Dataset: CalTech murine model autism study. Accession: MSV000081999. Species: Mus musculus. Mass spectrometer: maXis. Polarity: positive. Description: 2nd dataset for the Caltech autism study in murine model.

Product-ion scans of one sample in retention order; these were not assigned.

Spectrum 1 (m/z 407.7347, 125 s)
86.0952 22%
113.0704 69%
120.0836 29%
125.0679 19%
129.0637 19%
132.1003 28%
159.0754 22%
161.0738 68%
166.0522 20%
173.1651 21%
185.1009 27%
189.0691 32%
226.1539 19%
293.1340 22%
313.7035 100%
314.2021 20%
328.1905 35%
351.2829 19%
367.2392 19%
382.2290 20%
386.2382 19%
389.1779 23%

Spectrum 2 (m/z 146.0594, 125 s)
102.9424 11%
102.9986 10%
106.9954 11%
117.0736 11%
119.0689 9%
122.0241 19%
123.9902 10%
125.0111 18%
126.0526 12%
128.0502 18%
146.0603 100%

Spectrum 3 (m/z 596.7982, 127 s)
104.0512 10%
120.0790 11%
129.1027 10%
130.0519 8%
156.0782 8%
173.0939 9%
175.0597 8%
183.1532 8%
235.1075 11%
263.1081 8%
268.1664 8%
355.1616 8%
399.1745 8%
452.7578 26%
527.9495 10%
549.3153 7%
571.4994 8%
591.8083 8%
593.7696 8%
593.9854 10%
594.3101 9%
596.7974 100%

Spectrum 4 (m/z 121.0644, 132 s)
79.0218 8%
86.0044 28%
93.0713 10%
95.0092 9%
104.0103 15%
109.0179 25%
118.0168 25%
119.0299 10%
121.0634 100%

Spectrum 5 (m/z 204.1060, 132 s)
81.0631 6%
83.0875 3%
100.1115 13%
111.9851 2%
131.0282 2%
134.8976 2%
139.0751 3%
154.0632 2%
158.0989 9%
161.0940 4%
162.0995 3%
163.1089 6%
180.9835 5%
181.9638 3%
182.0390 3%
186.9626 3%
187.0788 15%
187.1082 2%
188.0746 4%
188.0915 3%
189.0731 2%
204.1040 100%

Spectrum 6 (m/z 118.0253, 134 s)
106.9994 39%
116.0051 100%

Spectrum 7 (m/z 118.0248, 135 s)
83.0499 53%
116.0011 69%
118.0286 100%

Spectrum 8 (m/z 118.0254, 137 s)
94.9456 73%
107.9998 100%
112.9566 97%
116.0038 88%

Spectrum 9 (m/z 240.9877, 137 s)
82.0403 14%
84.9600 26%
95.0441 12%
108.0507 18%
114.0538 17%
120.9779 12%
131.9720 16%
141.1380 17%
144.0636 12%
152.1164 14%
162.9751 51%
163.1058 13%
180.9325 11%
180.9839 87%
181.9852 12%
189.0868 24%
196.0486 14%
197.1267 13%
198.9958 100%
205.0971 15%
233.0992 16%
240.9914 25%

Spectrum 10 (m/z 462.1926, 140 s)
119.0926 10%
131.0448 16%
137.1038 14%
138.0957 19%
153.1272 9%
162.0232 11%
177.0324 42%
179.0488 22%
192.0594 13%
201.0684 9%
212.1096 14%
219.0892 11%
230.1221 19%
288.0313 10%
292.0671 12%
333.1418 15%
339.0305 11%
355.1075 17%
408.0696 11%
421.2491 12%
421.8787 11%
462.1882 100%

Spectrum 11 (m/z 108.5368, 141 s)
77.0001 65%
87.0042 32%
95.0106 49%
96.0100 100%
99.9577 16%
100.0130 45%
104.0138 42%

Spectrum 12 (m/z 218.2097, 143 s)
79.0249 8%
95.0860 6%
106.0868 8%
115.0544 7%
116.0684 5%
123.0463 7%
126.0938 5%
131.1077 6%
132.9548 5%
134.9458 6%
137.1343 7%
138.0226 5%
147.0688 7%
149.0939 5%
153.0487 9%
177.0161 8%
196.9516 10%
200.2003 8%
200.9301 10%
201.0990 8%
202.1156 8%
218.2083 100%

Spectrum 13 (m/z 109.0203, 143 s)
77.9994 49%
78.0583 35%
87.0001 100%
95.0058 35%
96.0118 47%
97.9976 35%
99.9479 38%
100.0228 29%
105.0156 34%

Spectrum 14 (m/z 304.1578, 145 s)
76.0254 11%
84.0782 7%
114.0552 8%
123.0726 7%
124.0764 7%
135.1199 8%
142.0778 7%
142.1630 8%
160.0426 15%
174.0945 7%
176.1062 10%
177.0586 6%
193.0499 8%
202.1032 7%
240.1444 19%
246.0459 9%
248.0665 6%
258.1560 19%
263.1785 8%
265.1077 10%
274.1117 7%
304.1559 100%

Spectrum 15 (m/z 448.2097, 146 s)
144.0096 8%
150.0537 8%
162.0236 28%
179.0499 12%
196.9770 7%
198.1340 10%
200.8957 8%
215.1360 8%
216.1402 10%
250.0347 8%
272.0651 10%
291.1238 7%
301.1578 66%
302.1635 9%
370.3871 7%
373.1834 13%
385.1666 8%
389.0713 8%
413.3040 8%
417.3189 7%
433.3301 10%
448.2093 100%

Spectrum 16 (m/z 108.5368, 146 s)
80.0489 52%
86.0073 59%
87.0062 100%
95.0072 95%
96.0104 31%
99.9453 31%

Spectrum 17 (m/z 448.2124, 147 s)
123.1162 11%
128.8770 6%
130.0478 7%
141.1229 7%
144.0153 6%
161.0954 7%
162.0231 37%
179.0524 8%
198.1324 15%
199.1073 10%
199.1460 8%
216.1397 11%
233.0650 6%
271.2113 7%
301.1592 64%
302.1582 20%
319.1664 12%
373.1754 10%
411.1765 6%
433.3371 10%
446.1945 9%
448.2116 100%

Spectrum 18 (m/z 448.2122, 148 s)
79.0192 14%
133.0997 11%
140.1469 18%
141.1300 14%
162.0222 34%
170.0258 16%
179.0492 21%
198.1339 20%
199.1152 28%
213.9849 12%
216.1451 24%
258.1152 18%
278.9146 12%
299.1442 16%
301.1572 68%
302.1584 29%
309.1564 11%
319.1683 19%
379.8773 13%
381.4257 11%
390.2340 11%
448.2101 100%

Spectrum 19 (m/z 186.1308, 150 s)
89.0410 21%
93.0426 14%
107.0375 8%
114.9718 7%
127.0961 18%
139.1066 8%
140.9921 12%
141.0600 7%
143.9501 8%
145.1046 21%
145.9288 8%
149.0081 10%
154.1069 15%
158.0750 13%
160.1615 9%
163.1152 100%
163.9418 22%
163.9880 9%
164.9450 11%
181.1028 8%
181.1247 60%
186.1315 43%

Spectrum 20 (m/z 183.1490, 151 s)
85.0631 7%
93.0701 9%
97.9687 11%
113.9618 6%
123.9891 11%
137.0942 8%
141.9602 29%
143.9583 4%
156.0759 7%
156.1354 60%
158.0095 5%
158.1338 8%
159.9713 26%
160.0693 13%
160.9859 9%
161.1002 12%
161.9763 6%
165.1122 10%
171.0423 11%
177.9814 8%
181.0488 10%
183.1473 100%

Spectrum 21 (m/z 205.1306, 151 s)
84.9483 6%
91.0555 5%
98.0613 5%
106.0566 5%
108.0437 10%
114.0583 9%
133.0494 10%
143.0815 5%
147.0710 6%
150.9641 7%
162.0886 6%
163.1084 10%
178.1208 13%
179.1203 16%
180.9842 11%
181.1254 7%
181.9862 5%
185.0641 5%
196.1345 6%
198.9956 8%
199.9111 8%
205.1298 100%

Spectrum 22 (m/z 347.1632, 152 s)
98.0109 3%
99.0818 3%
119.0841 5%
137.0947 4%
164.8008 3%
167.1247 3%
177.0738 5%
186.1421 8%
210.1304 3%
212.1110 16%
230.8322 3%
244.1465 16%
268.1682 3%
287.1494 4%
290.7666 3%
298.1067 5%
306.9524 4%
315.1297 3%
328.1716 3%
330.1488 4%
332.0612 4%
347.1623 100%

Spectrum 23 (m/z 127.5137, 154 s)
116.0063 14%
116.9713 23%
117.0054 10%
123.9883 9%
125.0095 100%

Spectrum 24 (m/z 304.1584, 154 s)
79.0562 2%
97.0121 5%
125.0473 2%
130.0528 2%
132.0114 2%
147.1233 2%
154.1220 5%
154.9860 3%
163.0235 2%
168.1454 4%
183.0803 3%
200.1656 5%
212.1104 10%
226.1306 5%
230.1221 2%
246.2058 3%
258.1164 4%
258.1496 5%
272.1368 3%
287.1344 13%
302.1765 2%
304.1575 100%

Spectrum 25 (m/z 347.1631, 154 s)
79.0198 10%
118.0814 6%
121.0663 6%
137.0911 13%
149.0187 8%
154.1217 10%
159.1179 13%
173.1406 7%
186.1505 18%
196.0908 6%
212.1117 16%
239.1125 8%
240.1063 7%
244.1382 34%
262.0505 8%
279.1998 6%
284.2036 6%
303.1896 10%
306.1811 7%
313.1410 7%
345.1451 7%
347.1655 100%

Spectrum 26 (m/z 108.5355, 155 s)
81.0402 41%
87.0026 100%
96.0086 81%
96.8936 24%

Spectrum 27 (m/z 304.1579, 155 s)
86.0048 10%
121.0890 7%
139.0832 7%
147.0857 12%
180.0990 36%
200.1621 19%
209.0464 7%
212.1119 18%
223.9297 7%
224.9804 7%
225.0618 7%
226.1260 6%
230.1226 7%
234.1217 9%
258.1489 16%
261.9643 7%
270.0962 7%
281.0622 7%
286.2733 8%
287.1300 18%
302.1363 7%
304.1570 100%

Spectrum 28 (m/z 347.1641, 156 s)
97.0656 11%
109.1016 17%
133.0506 10%
162.0222 13%
163.0315 11%
172.9922 20%
173.0834 17%
190.1438 9%
192.9706 9%
202.1305 11%
212.1060 15%
226.1087 9%
232.0369 9%
233.1421 11%
244.1546 10%
253.2011 11%
285.0204 13%
312.1605 9%
327.2323 10%
345.0208 14%
345.2173 13%
347.1626 100%

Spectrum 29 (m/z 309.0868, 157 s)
79.0195 13%
117.0946 13%
130.0513 13%
154.9857 23%
170.9540 41%
172.9532 22%
173.0059 14%
188.9645 15%
206.0836 13%
230.9611 15%
232.0724 18%
232.1353 14%
232.9541 17%
232.9993 17%
248.9717 25%
250.9628 15%
263.0849 77%
266.9803 21%
274.0927 27%
281.0963 28%
307.2108 29%
309.0854 100%

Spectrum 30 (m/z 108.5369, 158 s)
76.9998 36%
81.0702 53%
86.0068 28%
87.0086 55%
95.0121 100%
95.0315 39%
96.0088 45%
100.0344 34%
